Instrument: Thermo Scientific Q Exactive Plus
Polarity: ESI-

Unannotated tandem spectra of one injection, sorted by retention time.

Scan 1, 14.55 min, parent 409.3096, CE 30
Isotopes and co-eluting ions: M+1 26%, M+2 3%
mz_values: [84.0095]
intensity_values: [1000]

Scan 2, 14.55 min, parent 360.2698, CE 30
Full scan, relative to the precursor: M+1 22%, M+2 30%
mz_values: [68.2089,97.4415,116.6499,232.0531,67.8542,168.5222,102.7794,192.0249]
intensity_values: [1000,458,287,237,232,208,205,199]

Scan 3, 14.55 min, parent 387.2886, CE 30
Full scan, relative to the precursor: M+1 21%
mz_values: [61.9887]
intensity_values: [1000]

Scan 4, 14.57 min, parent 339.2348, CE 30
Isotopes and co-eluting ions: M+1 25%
mz_values: [163.1137,339.2347,164.1169]
intensity_values: [1000,978,43]

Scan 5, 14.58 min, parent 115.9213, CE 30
mz_values: [96.1159,97.3757]
intensity_values: [1000,942]

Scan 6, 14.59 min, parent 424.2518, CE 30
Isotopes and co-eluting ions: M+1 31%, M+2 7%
mz_values: [339.2350,163.1143,392.1424,254.7514,286.2833,124.0605]
intensity_values: [1000,489,306,300,285,270]

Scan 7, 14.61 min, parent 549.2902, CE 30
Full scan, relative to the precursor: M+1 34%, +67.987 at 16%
mz_values: [481.3020,96.9605,549.2896,482.3047,67.9855]
intensity_values: [1000,506,265,118,89]

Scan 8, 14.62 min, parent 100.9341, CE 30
mz_values: [59.5787,88.1367]
intensity_values: [1000,960]

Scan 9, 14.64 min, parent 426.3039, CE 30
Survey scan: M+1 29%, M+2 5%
mz_values: [426.3037,164.0726,147.0459,91.0557,68.0938,278.2505]
intensity_values: [1000,617,215,68,44,30]

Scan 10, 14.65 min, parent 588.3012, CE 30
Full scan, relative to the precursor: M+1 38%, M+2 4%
mz_values: [503.2849,481.3027,96.9604,547.2776,479.2874,504.2904,61.9115,192.9755,333.2988,189.1124,375.2885,166.2013]
intensity_values: [1000,594,513,434,381,144,64,64,62,62,59,56]

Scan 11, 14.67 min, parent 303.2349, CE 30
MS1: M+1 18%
mz_values: [303.2354,259.2458,137.1193,175.8648,97.9221]
intensity_values: [1000,119,50,47,46]

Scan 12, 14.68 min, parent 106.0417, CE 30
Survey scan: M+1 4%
mz_values: [97.4413,61.6378,57.0812,70.5445]
intensity_values: [1000,969,967,906]

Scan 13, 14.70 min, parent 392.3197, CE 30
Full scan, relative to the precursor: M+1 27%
mz_values: [130.0880,392.3192]
intensity_values: [1000,802]

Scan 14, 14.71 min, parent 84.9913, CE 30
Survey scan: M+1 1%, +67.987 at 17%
mz_values: [70.4639,53.8547,50.6426]
intensity_values: [1000,809,791]

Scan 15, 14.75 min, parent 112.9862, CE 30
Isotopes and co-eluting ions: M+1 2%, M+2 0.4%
mz_values: [94.2646,51.5451,87.7200,54.0393,73.4475,83.0163,65.7334]
intensity_values: [1000,950,825,822,798,791,775]

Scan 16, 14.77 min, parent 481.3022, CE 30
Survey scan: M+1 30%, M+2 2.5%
mz_values: [481.3023,96.9606]
intensity_values: [1000,603]

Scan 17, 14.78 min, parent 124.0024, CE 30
mz_values: [67.9892,97.4415,67.9932,57.2044,108.8376,53.0004,80.2388]
intensity_values: [1000,693,310,215,192,189,166]

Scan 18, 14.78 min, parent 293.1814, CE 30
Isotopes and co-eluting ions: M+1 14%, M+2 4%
mz_values: [293.1810,96.9606,236.1067]
intensity_values: [1000,411,19]

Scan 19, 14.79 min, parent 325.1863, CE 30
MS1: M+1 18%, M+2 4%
mz_values: [325.1864,183.0131,279.2344,197.0294,198.0361,184.0207]
intensity_values: [1000,81,29,11,9,7]

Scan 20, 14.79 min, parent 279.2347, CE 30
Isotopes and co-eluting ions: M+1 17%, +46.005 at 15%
mz_values: [279.2346,59.0142]
intensity_values: [1000,6]

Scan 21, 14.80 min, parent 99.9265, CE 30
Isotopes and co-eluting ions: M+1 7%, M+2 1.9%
mz_values: [99.9264,53.9475]
intensity_values: [1000,7]

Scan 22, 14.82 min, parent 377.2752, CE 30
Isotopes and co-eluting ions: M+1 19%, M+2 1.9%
mz_values: [97.9317,227.9418,114.9351,176.1704,78.9891,103.1412]
intensity_values: [1000,625,587,574,521,518]

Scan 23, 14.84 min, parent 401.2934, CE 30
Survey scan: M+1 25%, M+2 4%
mz_values: [68.2006,68.1966,97.4373,142.3279,151.4036,82.8505]
intensity_values: [1000,573,525,287,276,260]

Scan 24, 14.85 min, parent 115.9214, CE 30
mz_values: [61.7965,61.8000]
intensity_values: [1000,951]

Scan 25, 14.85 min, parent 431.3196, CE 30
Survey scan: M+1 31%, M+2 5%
mz_values: [431.3186,135.0460,122.0380,295.2662,413.3069,181.8281,382.0957,79.9957,65.0848,89.9216]
intensity_values: [1000,191,102,58,31,19,18,18,17,15]

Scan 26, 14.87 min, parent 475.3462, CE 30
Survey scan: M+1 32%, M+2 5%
mz_values: [475.3446,177.0930,457.3369,162.0698,150.0697,297.2450,458.3438,176.0873,103.9997,260.7641,92.9133,73.9160]
intensity_values: [1000,954,902,876,648,544,74,73,67,67,65,59]

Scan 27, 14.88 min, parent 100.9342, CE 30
mz_values: [97.4398,70.6672,67.4803]
intensity_values: [1000,962,850]

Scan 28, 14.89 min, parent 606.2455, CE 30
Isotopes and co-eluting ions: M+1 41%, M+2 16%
mz_values: [84.0095,503.2172,361.1364,61.9886]
intensity_values: [1000,364,59,42]

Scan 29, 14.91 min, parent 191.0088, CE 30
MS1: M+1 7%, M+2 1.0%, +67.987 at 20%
mz_values: [56.9962,102.9495,61.9887,146.9402,124.0029,66.9248,129.0109]
intensity_values: [1000,354,331,126,114,85,78]

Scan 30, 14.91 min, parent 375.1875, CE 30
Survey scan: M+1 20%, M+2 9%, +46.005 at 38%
mz_values: [359.1558,291.0930,375.1880,360.1581,292.0949,159.0863,359.1100]
intensity_values: [1000,971,351,100,86,78,44]

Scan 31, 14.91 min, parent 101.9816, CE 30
mz_values: [70.6321,59.1436,57.2038,56.8543,79.7590]
intensity_values: [1000,877,809,748,723]

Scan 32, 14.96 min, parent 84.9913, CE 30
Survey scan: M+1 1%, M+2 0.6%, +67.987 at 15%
mz_values: [70.4612,83.0843,53.0706,52.8315]
intensity_values: [1000,990,811,763]

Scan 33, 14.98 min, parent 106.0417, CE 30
mz_values: [52.6367,80.1655,78.3370,51.4896]
intensity_values: [1000,988,882,803]

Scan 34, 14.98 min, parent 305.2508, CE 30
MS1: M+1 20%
mz_values: [305.2505,267.8108,236.1610,166.9928,132.8658,205.1841]
intensity_values: [1000,21,19,18,18,17]

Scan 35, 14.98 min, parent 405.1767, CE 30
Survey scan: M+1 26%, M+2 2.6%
mz_values: [405.1761,116.9292,99.9265,115.9217,157.0902,385.7146,121.8584]
intensity_values: [1000,686,665,231,53,52,50]

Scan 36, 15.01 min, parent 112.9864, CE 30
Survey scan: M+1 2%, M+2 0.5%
mz_values: [50.4448,66.1231]
intensity_values: [1000,828]

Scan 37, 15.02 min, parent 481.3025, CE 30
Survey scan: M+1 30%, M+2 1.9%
mz_values: [481.3025,96.9607,67.9675]
intensity_values: [1000,491,100]

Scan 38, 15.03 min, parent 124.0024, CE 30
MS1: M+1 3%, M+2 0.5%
mz_values: [74.8900,88.8265,108.7351,83.8133,91.4533,118.7194,51.3161]
intensity_values: [1000,908,895,873,871,864,801]

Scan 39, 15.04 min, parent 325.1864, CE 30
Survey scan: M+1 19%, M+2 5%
mz_values: [325.1866,183.0132,59.0143,276.1586,250.8695,62.0801,184.0179]
intensity_values: [1000,92,8,6,6,6,6]

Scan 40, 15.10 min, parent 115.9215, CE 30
mz_values: [113.3352,75.4274,55.1114,62.9454,78.9173]
intensity_values: [1000,983,943,941,807]
